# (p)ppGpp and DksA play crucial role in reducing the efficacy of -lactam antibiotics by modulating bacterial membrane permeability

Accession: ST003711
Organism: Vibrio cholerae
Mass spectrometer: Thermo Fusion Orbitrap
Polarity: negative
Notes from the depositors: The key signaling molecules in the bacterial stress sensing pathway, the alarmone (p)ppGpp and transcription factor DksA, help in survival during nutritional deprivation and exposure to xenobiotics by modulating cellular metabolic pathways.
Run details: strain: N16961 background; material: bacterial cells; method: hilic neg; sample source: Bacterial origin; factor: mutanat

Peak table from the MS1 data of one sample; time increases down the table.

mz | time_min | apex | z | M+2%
351.9976 | 6.02 | 8.8e3 | - | -
132.6067 | 6.02 | 8.8e3 | - | -
332.1466 | 6.02 | 7.0e3 | - | -
219.0987 | 6.02 | 6.8e3 | - | -
228.0517 | 6.05 | 4.4e4 | - | -
516.0645 | 6.05 | 3.5e4 | - | -
791.0841 | 6.05 | 3.1e4 | - | -
211.0013 | 6.05 | 2.8e4 | - | -
260.0778 | 6.05 | 2.7e4 | - | -
538.0464 | 6.05 | 2.3e4 | - | -
146.0631 | 6.05 | 2.0e4 | - | -
175.0247 | 6.05 | 1.9e4 | - | -
557.0804 | 6.05 | 1.7e4 | - | -
274.0571 | 6.05 | 1.7e4 | - | -
321.0496 | 6.05 | 1.7e4 | - | -
244.0140 | 6.05 | 1.6e4 | - | -
181.9859 | 6.05 | 1.5e4 | - | -
242.0672 | 6.05 | 1.5e4 | - | -
125.0243 | 6.05 | 1.3e4 | - | -
189.0404 | 6.05 | 1.2e4 | - | -
304.0675 | 6.05 | 1.2e4 | - | -
546.0648 | 6.05 | 1.1e4 | - | -
512.5740 | 6.05 | 1.1e4 | - | -
230.0074 | 6.05 | 1.1e4 | - | -
255.1101 | 6.05 | 1.0e4 | - | -
500.0905 | 6.05 | 9.1e3 | - | -
302.1360 | 6.05 | 7.4e3 | - | -
390.0560 | 6.05 | 6.6e3 | - | -
332.0479 | 6.05 | 5.9e3 | - | -
213.0170 | 6.08 | 5.4e4 | - | -
293.0993 | 6.08 | 4.6e4 | - | -
168.0278 | 6.08 | 3.7e4 | - | -
183.9707 | 6.08 | 3.1e4 | - | -
134.8647 | 6.08 | 2.9e4 | - | -
245.9713 | 6.08 | 2.6e4 | - | -
319.9252 | 6.08 | 2.6e4 | - | -
171.0298 | 6.08 | 2.2e4 | - | -
175.0724 | 6.08 | 2.1e4 | - | -
134.8659 | 6.08 | 2.0e4 | - | -
455.0977 | 6.08 | 2.0e4 | - | -
228.0488 | 6.08 | 1.8e4 | - | -
210.9918 | 6.08 | 1.5e4 | - | -
288.1202 | 6.08 | 1.3e4 | - | -
125.9001 | 6.08 | 1.0e4 | - | -
318.1309 | 6.08 | 9.3e3 | - | -
187.0248 | 6.08 | 9.1e3 | - | -
186.0407 | 6.08 | 8.2e3 | - | -
125.8990 | 6.08 | 8.1e3 | - | -
260.0890 | 6.11 | 4.7e4 | - | -
316.0441 | 6.11 | 3.6e4 | - | -
531.0650 | 6.11 | 3.1e4 | - | -
344.0403 | 6.11 | 2.9e4 | - | -
146.0245 | 6.11 | 2.7e4 | - | -
123.9020 | 6.11 | 2.6e4 | - | -
493.1092 | 6.11 | 2.6e4 | - | -
215.1038 | 6.11 | 2.6e4 | - | -
574.0595 | 6.11 | 2.4e4 | - | -
98.9557 | 6.11 | 2.3e4 | - | -
282.1196 | 6.11 | 2.2e4 | - | -
231.0987 | 6.11 | 1.9e4 | - | -
232.8835 | 6.11 | 1.7e4 | - | -
249.0253 | 6.11 | 1.4e4 | - | -
136.8631 | 6.11 | 1.3e4 | - | -
406.5428 | 6.11 | 1.2e4 | - | -
156.0665 | 6.11 | 1.1e4 | - | -
179.0197 | 6.11 | 9.9e3 | - | -
556.0491 | 6.11 | 8.9e3 | - | -
508.0377 | 6.11 | 8.0e3 | - | -
285.0497 | 6.11 | 7.8e3 | - | -
226.9964 | 6.11 | 7.5e3 | - | -
166.0226 | 6.11 | 5.7e3 | - | -
343.0501 | 6.14 | 5.3e4 | - | -
205.0354 | 6.14 | 5.0e4 | - | -
688.1726 | 6.14 | 4.4e4 | - | -
575.1945 | 6.14 | 4.1e4 | - | -
431.1045 | 6.14 | 3.9e4 | - | -
88.9879 | 6.14 | 3.7e4 | - | -
444.0234 | 6.14 | 2.7e4 | - | -
516.0542 | 6.14 | 2.7e4 | - | -
356.0157 | 6.14 | 2.6e4 | - | -
765.1006 | 6.14 | 2.6e4 | 2 | -
274.1047 | 6.14 | 2.6e4 | - | -
687.1075 | 6.14 | 2.4e4 | - | -
268.9740 | 6.14 | 2.4e4 | - | -
402.6678 | 6.14 | 1.9e4 | 2 | -
420.9964 | 6.14 | 1.7e4 | - | -
266.9584 | 6.14 | 1.5e4 | - | -
354.0001 | 6.14 | 1.3e4 | - | -
185.0568 | 6.14 | 1.2e4 | - | -
136.9644 | 6.14 | 1.0e4 | - | -
270.9319 | 6.14 | 9.7e3 | - | -
268.9162 | 6.14 | 7.8e3 | - | -
509.7311 | 6.14 | 7.5e3 | - | -
376.0659 | 6.14 | 7.5e3 | - | -
618.0857 | 6.17 | 5.1e4 | - | -
404.1049 | 6.17 | 4.6e4 | - | -
405.0917 | 6.17 | 4.1e4 | - | -
499.1073 | 6.17 | 3.9e4 | - | -
571.1285 | 6.17 | 3.6e4 | - | -
615.1432 | 6.17 | 3.6e4 | - | -
